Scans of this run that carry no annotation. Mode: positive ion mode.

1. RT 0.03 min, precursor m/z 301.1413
91.928=98;
91.934=151;
96.866=69;
106.066=547;
301.142=10000

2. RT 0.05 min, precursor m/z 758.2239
66.000=513;
73.048=3235;
80.104=558;
91.058=7783;
91.932=714;
112.065=615;
149.046=716;
153.995=730;
167.056=3682;
184.074=3586;
184.103=648;
225.043=1137;
238.277=805;
239.095=3066;
281.050=1028;
285.009=994;
299.062=10000;
333.048=757;
344.977=1223;
355.070=1409;
359.029=3364;
388.658=664;
410.431=717;
429.088=1565;
492.948=776;
503.106=923

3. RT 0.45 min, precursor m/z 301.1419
59.061=86;
91.932=174;
106.066=392;
301.142=10000

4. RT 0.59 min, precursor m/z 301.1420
91.929=182;
91.934=166;
102.092=109;
106.066=465;
156.947=110;
188.826=107;
301.142=10000

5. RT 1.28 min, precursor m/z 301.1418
91.932=127;
100.045=92;
102.092=180;
106.066=539;
122.121=83;
210.828=93;
222.279=89;
282.136=104;
301.141=10000

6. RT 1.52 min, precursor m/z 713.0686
71.038=2412;
88.065=946;
98.864=513;
99.891=554;
111.092=835;
177.044=5571;
179.041=10000;
181.037=2421;
283.050=2910;
285.047=6460;
287.044=2742;
324.001=1161;
336.054=2469;
338.050=3682;
340.048=3604;
344.373=665;
354.928=1251;
393.052=757;
402.386=645;
422.386=640;
509.723=664;
594.992=759;
625.011=2244;
669.005=3530

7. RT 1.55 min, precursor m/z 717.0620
71.038=991;
73.035=908;
88.064=767;
90.062=1273;
91.932=3237;
177.044=5156;
179.041=10000;
181.038=6729;
183.035=880;
239.254=640;
276.278=709;
285.048=4253;
287.044=5625;
289.041=4111;
338.052=1376;
340.048=3923;
342.045=2507;
395.048=842;
397.750=955;
522.364=704

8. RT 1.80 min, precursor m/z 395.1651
59.061=10000;
88.113=405;
96.922=1437;
102.128=276;
166.087=607;
187.034=2306;
188.037=345;
189.091=476;
201.049=312;
206.118=415;
337.105=449;
363.118=436;
364.119=311;
395.166=3889

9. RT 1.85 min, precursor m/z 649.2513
59.061=6528;
91.931=587;
162.056=500;
181.119=326;
229.095=517;
231.113=737;
239.119=427;
241.096=547;
255.113=3203;
283.109=436;
284.117=565;
285.125=602;
299.140=10000;
300.144=732;
301.119=2091;
325.117=426;
351.361=406;
649.254=459

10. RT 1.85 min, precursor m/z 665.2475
59.061=10000;
85.949=510;
101.025=542;
136.076=704;
149.993=651;
162.055=692;
172.076=555;
181.831=525;
187.087=1107;
188.071=703;
188.092=538;
189.103=958;
196.974=557;
202.203=568;
205.098=619;
215.081=599;
229.098=1780;
231.112=605;
271.108=930;
297.124=600;
299.104=637;
299.139=1265;
315.097=2195;
315.135=2209;
321.131=2290;
367.211=952;
443.145=895;
605.464=623

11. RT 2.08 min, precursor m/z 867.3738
91.931=600;
437.194=1316;
453.103=211;
453.168=10000;
454.171=1030

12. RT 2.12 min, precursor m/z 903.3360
91.934=297;
98.976=2068;
116.987=869;
124.991=1058;
143.002=3164;
161.013=1312;
185.012=1715;
203.024=562;
233.048=288;
251.059=1000;
259.064=587;
277.075=1016;
295.086=382;
437.194=385;
438.197=425;
453.159=1139;
471.171=2031;
489.133=10000;
490.137=1357

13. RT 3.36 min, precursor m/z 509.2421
59.061=4324;
91.917=778;
91.933=919;
184.074=3474;
369.924=825;
423.272=1603;
437.287=10000;
473.263=2830;
509.241=6895

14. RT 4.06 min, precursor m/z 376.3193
50.027=150;
59.061=186;
91.931=1003;
97.936=204;
105.072=177;
151.069=199;
256.227=355;
270.242=947;
302.188=274;
376.319=10000

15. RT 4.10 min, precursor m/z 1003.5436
91.932=1554;
104.108=1022;
367.246=2612;
659.287=10000;
660.292=1791

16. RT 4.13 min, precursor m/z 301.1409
68.058=390;
83.105=431;
91.928=971;
91.934=1367;
106.066=2107;
283.283=475;
301.143=10000

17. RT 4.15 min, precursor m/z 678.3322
57.071=1705;
83.050=2603;
91.055=326;
91.932=251;
141.070=361;
147.117=2238;
151.016=322;
159.081=285;
163.016=344;
169.076=240;
175.016=369;
227.047=452;
239.047=991;
295.109=222;
337.024=5586;
338.027=253;
393.086=2656;
394.089=210;
413.057=242;
469.118=1407;
525.181=4717;
526.184=547;
581.243=7739;
582.247=1099;
637.306=10000;
638.309=1859

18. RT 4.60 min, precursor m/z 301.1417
67.997=89;
80.949=96;
91.931=469;
102.092=213;
106.066=442;
186.206=110;
301.142=10000

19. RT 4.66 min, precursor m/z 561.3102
59.061=10000;
91.931=2256;
98.025=241;
101.044=298;
118.979=261;
192.169=267;
230.734=298;
362.849=285;
445.989=314

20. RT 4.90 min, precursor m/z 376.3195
55.918=378;
91.930=2079;
95.086=593;
149.021=503;
376.319=10000

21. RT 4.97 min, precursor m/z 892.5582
70.059=389;
70.063=353;
86.097=488;
91.934=465;
95.019=418;
104.107=2749;
146.982=574;
163.039=6528;
163.113=627;
184.074=508;
203.107=1696;
219.102=10000;
220.105=720;
259.169=9746;
260.172=667;
306.379=464;
316.872=446;
357.945=416;
450.468=443;
519.737=440;
633.138=502;
640.928=426;
725.191=547;
745.381=532;
892.550=465

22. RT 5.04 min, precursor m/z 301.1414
51.918=144;
89.035=145;
91.932=879;
106.066=767;
301.142=10000

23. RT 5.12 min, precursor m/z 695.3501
54.002=201;
59.061=10000;
91.924=277;
91.929=1169;
91.935=585;
104.108=422;
304.756=246;
309.280=1360;
343.952=261

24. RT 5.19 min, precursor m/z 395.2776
59.061=10000;
82.945=1039;
91.934=375;
357.238=458;
395.279=2639

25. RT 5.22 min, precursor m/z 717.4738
59.061=393;
79.915=318;
91.929=387;
91.934=643;
104.107=372;
184.074=647;
191.145=364;
224.073=430;
250.088=348;
255.092=1639;
269.107=425;
313.208=614;
319.195=3091;
320.199=478;
337.206=7217;
339.221=457;
351.220=10000;
351.261=471;
355.216=5317;
369.231=9463;
369.276=365;
370.237=1476;
373.226=509;
387.243=731;
407.146=501;
494.251=347;
667.483=1458;
676.267=1351;
681.499=9673;
682.503=2267;
717.475=1974

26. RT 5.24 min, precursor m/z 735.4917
59.061=244;
91.932=757;
131.002=281;
149.012=276;
184.074=441;
191.142=240;
192.147=316;
239.106=207;
295.193=1909;
313.205=10000;
314.209=886;
331.216=6411;
332.218=307;
336.221=268;
337.206=266;
351.221=802;
369.232=1663;
370.237=220;
387.241=1776;
405.208=981;
406.242=211;
607.460=771;
624.396=252;
625.471=436;
699.515=1923;
700.509=292

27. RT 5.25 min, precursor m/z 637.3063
57.071=1321;
59.061=351;
83.050=1780;
86.098=345;
91.930=544;
91.935=321;
104.108=495;
147.116=2072;
239.046=404;
242.837=381;
337.024=3032;
393.086=1804;
420.746=397;
525.184=631;
576.662=348;
581.241=2115;
637.306=10000

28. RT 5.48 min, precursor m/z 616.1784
54.910=121;
91.928=276;
91.933=588;
94.908=130;
94.929=138;
161.092=160;
423.856=155;
498.151=3433;
499.152=294;
533.672=171;
554.741=174;
557.165=4734;
558.167=595;
616.178=10000

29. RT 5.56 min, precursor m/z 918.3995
72.905=207;
72.908=302;
91.932=2084;
184.074=1004;
260.097=219;
333.960=202;
498.151=448;
521.142=3223;
522.145=279;
579.147=342;
594.167=1370;
595.167=280;
612.182=421;
638.156=1830;
639.162=381;
656.061=380;
656.170=10000;
657.177=1758;
751.543=248

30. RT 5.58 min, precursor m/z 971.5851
86.097=798;
91.929=964;
91.935=359;
107.949=218;
107.956=303;
125.001=184;
184.073=2673;
219.176=161;
340.320=162;
369.207=340;
439.739=219;
443.242=257;
529.280=323;
693.399=971;
719.415=615;
971.586=10000

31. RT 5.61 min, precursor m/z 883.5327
63.038=371;
74.028=338;
91.930=1932;
91.935=654;
105.861=348;
143.016=406;
163.113=695;
164.107=363;
182.861=338;
184.074=4099;
219.158=373;
219.176=2203;
433.231=500;
883.534=10000

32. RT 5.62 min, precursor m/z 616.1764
59.061=119;
61.908=120;
88.113=117;
91.931=132;
311.037=89;
366.436=112;
497.148=149;
498.150=3030;
499.154=432;
557.165=4338;
558.171=667;
616.178=10000

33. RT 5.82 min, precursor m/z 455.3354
57.071=201;
59.061=952;
71.086=210;
91.929=210;
129.055=219;
189.016=313;
301.141=873;
302.145=724;
413.267=10000;
414.270=7637;
415.274=545;
455.335=5596

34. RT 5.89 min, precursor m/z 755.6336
59.061=10000;
62.963=257;
65.042=257;
70.008=265;
91.930=1376;
100.869=250;
184.074=2025;
197.779=287;
201.820=288;
324.150=329;
329.237=303;
501.034=355;
545.238=352

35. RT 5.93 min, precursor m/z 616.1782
59.061=525;
84.914=221;
91.932=1168;
167.174=238;
350.367=212;
435.915=233;
498.151=3037;
499.151=416;
557.163=4758;
558.162=411;
597.090=241;
616.178=10000

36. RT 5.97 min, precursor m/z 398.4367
58.941=255;
59.061=1937;
91.929=468;
91.934=432;
130.085=318;
194.034=305;
242.219=325;
398.436=10000

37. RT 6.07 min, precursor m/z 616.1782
59.061=257;
91.929=390;
91.934=461;
94.092=246;
498.151=2954;
499.156=335;
557.164=4292;
558.163=1057;
616.178=10000

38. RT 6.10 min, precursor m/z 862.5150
86.097=1567;
91.933=411;
96.884=328;
125.000=807;
176.853=458;
184.073=10000;
277.944=442;
340.850=413;
342.725=398;
601.693=450;
643.154=428;
862.514=1691

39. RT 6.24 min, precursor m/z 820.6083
86.097=1652;
91.931=1277;
104.108=405;
109.102=250;
110.856=216;
125.000=548;
136.151=219;
184.074=10000;
240.261=271;
419.822=261;
426.515=263;
473.923=239;
543.706=273;
784.592=439

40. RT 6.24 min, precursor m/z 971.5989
86.097=1943;
91.933=1371;
125.001=582;
184.074=10000;
185.077=742;
296.873=416;
315.845=435;
450.362=388;
479.335=381;
938.582=1553

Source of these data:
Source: Homo sapiens
MS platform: Q-Exactive
Preparation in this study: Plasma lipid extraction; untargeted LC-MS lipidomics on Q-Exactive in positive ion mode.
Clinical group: early-stage lung cancer
Method: positive mode LC-MS, Q-Exactive
Material: plasma
Dataset: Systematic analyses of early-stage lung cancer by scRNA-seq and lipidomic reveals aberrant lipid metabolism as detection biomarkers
